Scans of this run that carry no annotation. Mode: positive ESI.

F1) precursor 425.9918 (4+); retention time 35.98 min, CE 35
mz, Abund
485.3922, 100
486.0108, 71
352.9662, 57
324.1015, 46
366.9997, 42
535.2384, 14
437.0536, 11
732.5341, 9
486.9243, 5
353.9562, 4
733.4778, 4
415.4476, 4
536.0032, 3
357.0710, 3
476.3238, 3
368.0027, 3
477.0397, 3
344.3885, 3
317.5929, 2

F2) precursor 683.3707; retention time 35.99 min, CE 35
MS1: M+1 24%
mz, Abund
454.2814, 100
568.3272, 91
551.2875, 46
550.3123, 22
455.2806, 22
569.3085, 22
436.2654, 15
552.3549, 14
666.3625, 8
426.3929, 6
409.2411, 6
337.0999, 6
355.2096, 5
539.3785, 4
667.4163, 3
437.2739, 3
540.3428, 2
665.6990, 2
533.3405, 2

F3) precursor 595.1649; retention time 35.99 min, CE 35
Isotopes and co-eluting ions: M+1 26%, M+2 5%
mz, Abund
271.0441, 100
433.1212, 79
583.7164, 4
575.3624, 2

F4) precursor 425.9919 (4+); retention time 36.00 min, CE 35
mz, Abund
485.5609, 100
324.1088, 24
352.7794, 22
366.7460, 20
353.3999, 15
486.4945, 12
367.3918, 9
437.0189, 6
535.7222, 6
732.4453, 5
317.7686, 3
534.8912, 3
476.5208, 2
733.4771, 2
303.5771, 2

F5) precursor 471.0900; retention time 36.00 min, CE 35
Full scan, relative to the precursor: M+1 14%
mz, Abund
356.2257, 100
227.0992, 49
245.0852, 33
369.0398, 14
458.8408, 10
345.0507, 9
453.2639, 9
440.0385, 8
456.1989, 7
209.1713, 6
199.0006, 6
439.0685, 6
411.3628, 5
327.3120, 5
453.9426, 5
409.0938, 5
252.0650, 4
351.2139, 4
452.3539, 4
407.6613, 3
460.4680, 3
171.1023, 2

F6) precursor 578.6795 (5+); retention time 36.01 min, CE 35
mz, Abund
684.4699, 100
679.9995, 32
652.1096, 6
1975.3658, 4
685.9048, 3
620.0245, 3
1993.1512, 3
544.1849, 3
547.8147, 3
540.9404, 2
1915.9524, 2
1929.9852, 2
1979.8455, 2
681.1523, 2

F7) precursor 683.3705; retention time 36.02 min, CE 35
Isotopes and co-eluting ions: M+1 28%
mz, Abund
454.2112, 100
568.3283, 80
551.3159, 42
569.3066, 37
455.3694, 34
550.3582, 25
552.2690, 21
436.2778, 16
666.3416, 8
437.3337, 8
426.2090, 8
667.3029, 7
337.0563, 6
409.2397, 5
539.4313, 4
355.1514, 4
540.3732, 3
427.2900, 2

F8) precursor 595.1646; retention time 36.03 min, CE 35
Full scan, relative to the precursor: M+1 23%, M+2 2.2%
mz, Abund
271.0999, 100
433.0175, 69

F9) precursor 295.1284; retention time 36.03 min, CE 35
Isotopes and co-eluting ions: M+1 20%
mz, Abund
166.0069, 100
278.0957, 12
119.9559, 11

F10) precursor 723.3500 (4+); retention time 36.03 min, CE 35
mz, Abund
912.6071, 100
1975.9036, 86
1939.5006, 71
1991.8158, 58
1906.5837, 49
1951.3715, 46
869.2581, 43
1950.2362, 40
911.9012, 33
1983.0192, 32
1963.5548, 28
1785.3649, 28
1980.0286, 24
1996.1871, 22
825.9705, 22
1990.6764, 21
1928.5121, 21
1897.4548, 21
1901.2122, 21
900.5132, 21
1961.9547, 21
1874.6332, 19
1970.4586, 19
1945.9459, 18
1985.1024, 16
680.0199, 16
869.9186, 15
711.2917, 15
1960.3795, 14
906.0681, 12
1978.6635, 11
1961.2517, 11
861.4431, 11
750.6218, 11
685.1328, 11
1779.5740, 10

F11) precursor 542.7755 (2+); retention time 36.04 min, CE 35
mz, Abund
477.4208, 100
441.8514, 61
392.0175, 36
486.2764, 30
617.1694, 24
463.4297, 24
533.7669, 24
468.4574, 23
447.5888, 19
534.5078, 18
486.9037, 17
782.5342, 17
864.4353, 17
567.3326, 16
456.1846, 16
525.1829, 15
618.1482, 9
519.5228, 7
518.1957, 7
433.2404, 6
865.4651, 6
340.1828, 6
764.4081, 6
529.8284, 5
173.9763, 5
911.7285, 5
765.3974, 4
390.2039, 4
691.3925, 4
302.9176, 4
436.3704, 4
568.4426, 4
345.2344, 4
563.3763, 4
427.8802, 4
954.0233, 4

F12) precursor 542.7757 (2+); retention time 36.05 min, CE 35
mz, Abund
477.3997, 100
441.9248, 57
486.3565, 51
533.9999, 37
617.2510, 24
864.5417, 22
447.4850, 22
391.8711, 21
456.2736, 19
468.2976, 19
567.4826, 18
340.3101, 15
782.5602, 14
463.3448, 13
390.8916, 11
865.6230, 9
432.7840, 8
173.9570, 8
783.6127, 8
594.4357, 8
518.1401, 8
912.4218, 7
911.5593, 7
618.3368, 7
487.0043, 7
562.2394, 7
389.5360, 7
651.5682, 6
695.3823, 6
427.8508, 6
381.7900, 6
463.9765, 6
303.0778, 6
780.4739, 5
764.5381, 5
525.1923, 5

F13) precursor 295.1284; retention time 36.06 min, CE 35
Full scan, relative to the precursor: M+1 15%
mz, Abund
165.9747, 100
119.9277, 13
278.1602, 9
277.2279, 3

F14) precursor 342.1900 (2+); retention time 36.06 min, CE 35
mz, Abund
454.2407, 100
230.1233, 51
568.4113, 15
333.6915, 10
327.5822, 10
324.2058, 10
212.1585, 7
304.9439, 5
436.2380, 5
550.5211, 4
222.9374, 3
211.1619, 3
471.6478, 3
300.8982, 2
328.9011, 2
279.2418, 2

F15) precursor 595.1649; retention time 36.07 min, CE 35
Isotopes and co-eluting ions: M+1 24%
mz, Abund
271.0529, 100
433.0007, 81
272.0945, 33
434.0674, 31
561.9940, 4
552.3228, 2

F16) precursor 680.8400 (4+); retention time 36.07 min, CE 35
mz, Abund
1996.9532, 100
831.5950, 99
1991.0100, 86
1962.7848, 72
1943.0516, 57
755.7574, 55
1948.5172, 55
1985.8665, 51
699.4283, 17
1984.6884, 14
624.2766, 14
832.2933, 12
1940.6383, 12
1958.0090, 11
466.7891, 11
1922.2076, 11
1960.7673, 10
521.1420, 10
619.6540, 9
1979.7211, 9
825.7352, 9
873.2540, 9
582.4510, 8
652.7724, 7
1939.4176, 7
594.6452, 7
649.1812, 7
700.2077, 7
670.3156, 7
663.3953, 7
1859.7831, 7
923.8396, 7
643.0810, 6
772.5495, 6
456.2618, 6
1956.6418, 5

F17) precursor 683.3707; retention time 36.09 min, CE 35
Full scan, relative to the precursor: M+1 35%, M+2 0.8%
mz, Abund
454.2471, 100
568.4170, 79
551.3876, 44
550.3375, 27
436.1973, 13
426.2736, 8
666.2782, 8
355.1480, 6
567.8045, 6
337.0735, 5
539.3792, 5
533.3022, 4
409.2786, 4
665.0482, 3
523.2552, 3

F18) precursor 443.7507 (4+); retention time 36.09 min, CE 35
mz, Abund
521.0604, 100
352.9504, 35
347.6736, 27
366.8747, 26
521.9409, 14
472.5127, 11
732.4467, 6
570.3658, 4
512.1586, 3
383.0511, 3

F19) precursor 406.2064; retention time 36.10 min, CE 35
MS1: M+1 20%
mz, Abund
209.1218, 100
226.8714, 7
388.1761, 6
362.8514, 3
191.0744, 3
360.1563, 3
244.1565, 2
131.1337, 2
389.2151, 2

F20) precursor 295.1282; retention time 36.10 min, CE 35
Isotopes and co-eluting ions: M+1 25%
mz, Abund
165.9953, 100
119.9687, 14
278.1101, 10
277.2607, 4
232.0860, 2
249.0440, 2

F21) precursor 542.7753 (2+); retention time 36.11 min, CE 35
mz, Abund
477.4067, 100
441.9037, 74
486.6060, 54
533.9059, 30
456.3834, 26
864.3764, 24
463.3534, 21
447.5153, 21
391.8999, 21
468.2934, 18
617.4307, 18
520.0536, 15
534.5808, 14
567.4404, 14
911.5608, 13
525.2160, 12
526.2628, 10
780.4835, 9
444.6719, 9
517.9891, 9
618.3362, 8
783.4682, 8
340.4022, 8
599.9519, 8
782.5545, 7
568.6116, 7
500.2737, 7
443.7162, 7
518.9174, 7
173.8141, 7
764.5082, 7
346.6520, 6
527.1270, 6
303.0430, 6
679.5209, 6
381.2858, 6

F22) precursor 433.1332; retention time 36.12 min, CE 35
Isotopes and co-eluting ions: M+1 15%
mz, Abund
126.8828, 100
288.9859, 28
307.0005, 25
415.2525, 21
270.9952, 18
413.0163, 15
162.9714, 14
397.1970, 12
373.3701, 12
144.9955, 10
420.8165, 7
204.8749, 5
371.3265, 5
302.7813, 4
331.1219, 4
384.9522, 3
253.0285, 3
388.7208, 2
233.0495, 2
302.0231, 2

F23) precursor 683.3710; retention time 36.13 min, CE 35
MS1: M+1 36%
mz, Abund
454.2880, 100
568.3305, 92
551.4007, 38
550.4055, 26
436.2620, 18
337.0803, 8
666.4317, 7
426.3035, 7
355.0988, 6
409.3445, 5
539.3561, 4
665.4070, 2
327.2004, 2
642.2605, 2

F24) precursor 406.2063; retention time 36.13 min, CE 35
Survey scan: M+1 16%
mz, Abund
209.1302, 100
391.4171, 18
191.0765, 18
226.8736, 15
397.1388, 13
388.7012, 9
370.6978, 6
131.0788, 5
258.1634, 5
340.7767, 5
163.2120, 4
371.4129, 2

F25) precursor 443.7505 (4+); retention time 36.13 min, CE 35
mz, Abund
520.8958, 100
521.5018, 66
352.9420, 48
366.9836, 39
347.7952, 37
472.3201, 15
732.4606, 9
472.9904, 5
570.2929, 5
353.9201, 5
383.1120, 4
323.1141, 4
426.4696, 4
522.5326, 3
415.4426, 3
401.4902, 3
295.3471, 3
512.1393, 3
367.8863, 2
559.6005, 2
570.9262, 2
324.0345, 2

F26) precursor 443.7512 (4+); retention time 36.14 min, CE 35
mz, Abund
521.0392, 100
352.9224, 34
347.7565, 32
366.7323, 19
472.4490, 13
382.9689, 7
521.9000, 7
323.0895, 5
732.4832, 5
367.4817, 5
559.3033, 3
426.1881, 2
415.5373, 2
570.5723, 2

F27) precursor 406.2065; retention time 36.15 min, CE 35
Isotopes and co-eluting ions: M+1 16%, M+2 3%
mz, Abund
209.0821, 100
226.9073, 9
190.9269, 5
388.2024, 4
130.9872, 4
213.1162, 3
371.0771, 2
393.6840, 2

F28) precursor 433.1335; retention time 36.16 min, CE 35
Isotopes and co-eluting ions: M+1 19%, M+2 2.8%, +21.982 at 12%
mz, Abund
127.0155, 100
288.9518, 30
306.9826, 24
270.9113, 18
162.9108, 18
413.0698, 16
415.2483, 16
371.2697, 12
397.0588, 12
373.1151, 9
412.2708, 6
424.3148, 6
253.0065, 5
389.7021, 5
204.8697, 5
367.2513, 5
247.0110, 4
352.8184, 4
383.8680, 4
345.3500, 4
425.4572, 4
168.9164, 3
394.7158, 3
187.1799, 3
342.8709, 3
368.0178, 2
298.9992, 2

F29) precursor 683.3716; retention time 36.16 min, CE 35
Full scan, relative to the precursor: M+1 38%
mz, Abund
454.2480, 100
568.2916, 88
551.2651, 51
550.3322, 26
436.2422, 16
666.4554, 12
426.3387, 9
337.2288, 8
409.3734, 7
672.3552, 5
611.3793, 5
355.1694, 4
539.4005, 4
664.5082, 4
674.3359, 3
533.3420, 3
655.5063, 3
667.4540, 3
381.3955, 3
634.5259, 3
478.2950, 3
327.2396, 2
647.2872, 2
670.5457, 2
649.8318, 2

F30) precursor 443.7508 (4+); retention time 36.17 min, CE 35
mz, Abund
521.0762, 100
352.9164, 29
347.6755, 26
366.7227, 17
472.5415, 12
323.0296, 7
383.0464, 6
521.9957, 6
367.4472, 5
732.4725, 5
571.0205, 4
548.0493, 3
733.5331, 3
401.5257, 2
426.0770, 2

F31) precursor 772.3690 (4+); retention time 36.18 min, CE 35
mz, Abund
1926.7585, 100
1986.2670, 85
992.2376, 84
1971.3729, 66
986.3273, 46
1947.6029, 33
941.3669, 33
943.7529, 32
759.9142, 31
856.5611, 27
1965.7623, 24
1987.7867, 20
980.7552, 19
740.1584, 19
761.8604, 18
744.6705, 18
1990.3590, 17
1980.9657, 17
944.5866, 16
947.6721, 15
946.8751, 14
993.1362, 14
898.3749, 13
981.9109, 12
942.6218, 12
937.7542, 12
809.7392, 12
1983.1678, 12
949.5373, 11
761.2012, 11
924.0525, 10
987.3810, 10
1970.0524, 10
916.1243, 9
1960.8494, 9
684.8384, 9

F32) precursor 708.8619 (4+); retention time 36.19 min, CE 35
mz, Abund
869.3782, 100
793.3863, 32
1978.4459, 30
756.3416, 22
504.4041, 20
1769.5060, 18
1961.7113, 15
652.3513, 15
1969.4720, 14
1991.2971, 13
651.0225, 11
1967.9999, 10
1976.6467, 9
1954.3539, 9
1979.3766, 7
1985.1373, 6
1894.3256, 6
647.8093, 6
1988.9076, 6
674.7133, 6
677.3126, 5
620.1253, 5
1972.3832, 5
622.6235, 5
558.9295, 5
456.1714, 5
1935.5802, 5
1908.0221, 4
1981.1796, 4
693.8163, 4
870.9336, 4
929.5518, 4
1948.4418, 4
1975.3098, 4
1865.1681, 3
1942.8966, 3

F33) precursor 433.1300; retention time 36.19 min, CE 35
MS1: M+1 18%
mz, Abund
126.9801, 100
289.0191, 34
373.1281, 18
412.9809, 18
422.7817, 16
397.1461, 14
371.3847, 13
307.0132, 12
246.9153, 11
367.7155, 7
144.9695, 7
383.7404, 7
368.4103, 7
387.3345, 6
411.2710, 6
326.2964, 5
187.1556, 5
351.4070, 5
203.1539, 4
417.6609, 4
211.2155, 4
229.2100, 4
303.2650, 4
320.3459, 4
140.9714, 4
304.0390, 4
252.8663, 3
395.1405, 3
314.2734, 3
271.2950, 3
316.0583, 3
386.6634, 3
208.9689, 2
204.0765, 2
274.1300, 2
252.0701, 2

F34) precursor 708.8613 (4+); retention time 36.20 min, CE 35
mz, Abund
869.4985, 100
793.4441, 32
504.5342, 16
652.3166, 14
756.1863, 14
1940.0880, 10
852.8934, 6
863.3936, 5
651.1690, 5
1883.1168, 4
620.2724, 4
674.8577, 4
930.3843, 4
1986.4891, 4
1915.1136, 4
647.7835, 4
870.4544, 4
622.4627, 3
1998.3362, 3
677.0645, 3
505.1773, 3
1869.6869, 3
1968.5549, 3
1995.5258, 3
456.3590, 2
1960.5641, 2
1322.5231, 2

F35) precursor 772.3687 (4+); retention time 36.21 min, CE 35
mz, Abund
1969.5573, 100
992.2629, 77
986.5507, 57
943.4258, 29
1985.0133, 25
739.9899, 22
1933.3607, 21
744.4081, 18
1971.5128, 16
763.8112, 14
980.5455, 13
1978.8099, 12
981.2820, 11
856.8135, 10
818.8058, 10
948.1479, 10
947.2358, 10
1928.6107, 9
900.7462, 8
941.2083, 8
1785.4230, 7
761.4780, 7
942.0823, 7
1985.8772, 7
985.7918, 7
740.6791, 7
899.3127, 7
1924.4891, 7
735.7242, 6
1931.2889, 6
759.4912, 6
936.3235, 6
898.5346, 6
904.4045, 6
937.9296, 6
1963.5614, 6

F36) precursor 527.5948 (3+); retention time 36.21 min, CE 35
mz, Abund
713.1250, 100
648.3860, 9
704.2164, 9
475.8848, 5
649.0751, 5
469.8519, 3
584.0217, 3

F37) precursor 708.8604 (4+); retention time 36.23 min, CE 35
mz, Abund
869.3996, 100
793.3568, 26
504.5118, 22
756.2399, 19
652.4235, 13
1966.1300, 12
1991.8387, 10
620.2731, 9
1907.5847, 8
863.5865, 8
1998.4877, 7
650.9392, 6
1963.9460, 6
1989.6345, 5
622.4976, 5
1960.6023, 5
1971.6482, 5
1322.7219, 5
1917.7833, 4
930.1873, 4
1928.6711, 4
674.8311, 4
647.8431, 4
852.7525, 4
651.6945, 3
456.3061, 3
559.0662, 3
1945.2815, 3
653.2523, 2
1775.0266, 2
643.7657, 2
929.5637, 2
786.8787, 2
662.0038, 2

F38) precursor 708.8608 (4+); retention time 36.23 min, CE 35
mz, Abund
869.4751, 100
793.4387, 26
652.4105, 17
504.5578, 17
756.0430, 11
1980.2849, 11
756.6676, 9
620.2979, 8
1966.5375, 7
651.1271, 6
1973.7239, 5
863.7326, 5
852.5892, 5
1948.4871, 4
929.5555, 4
677.0768, 4
647.8772, 4
1920.8234, 3
1952.8622, 3
1961.0837, 3
1934.5608, 3
1857.9379, 2
622.8133, 2
1905.3469, 2
456.2424, 2
674.5543, 2
1322.5470, 2

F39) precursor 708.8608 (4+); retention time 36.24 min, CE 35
mz, Abund
869.2429, 100
793.3244, 28
504.5007, 14
652.1634, 14
756.2023, 13
929.5229, 7
620.3499, 7
647.7845, 6
650.9666, 6
863.2331, 5
653.0269, 4
1322.4617, 3
975.5935, 3
676.9985, 3
622.5594, 3
674.8337, 3
1987.1633, 2
1997.0642, 2
456.2248, 2
558.9227, 2
787.1494, 2
661.7644, 2

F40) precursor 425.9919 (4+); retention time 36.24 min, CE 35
mz, Abund
485.5166, 100
352.9685, 33
324.0444, 28
366.9002, 23
436.9972, 7
535.1238, 7
486.4528, 5
732.3762, 4

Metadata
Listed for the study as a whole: food metagenome, blank sample
Mass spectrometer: LTQ-FT (Thermo Fisher Scientific)
Sample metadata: organism: food metagenome; food: Tofu
Data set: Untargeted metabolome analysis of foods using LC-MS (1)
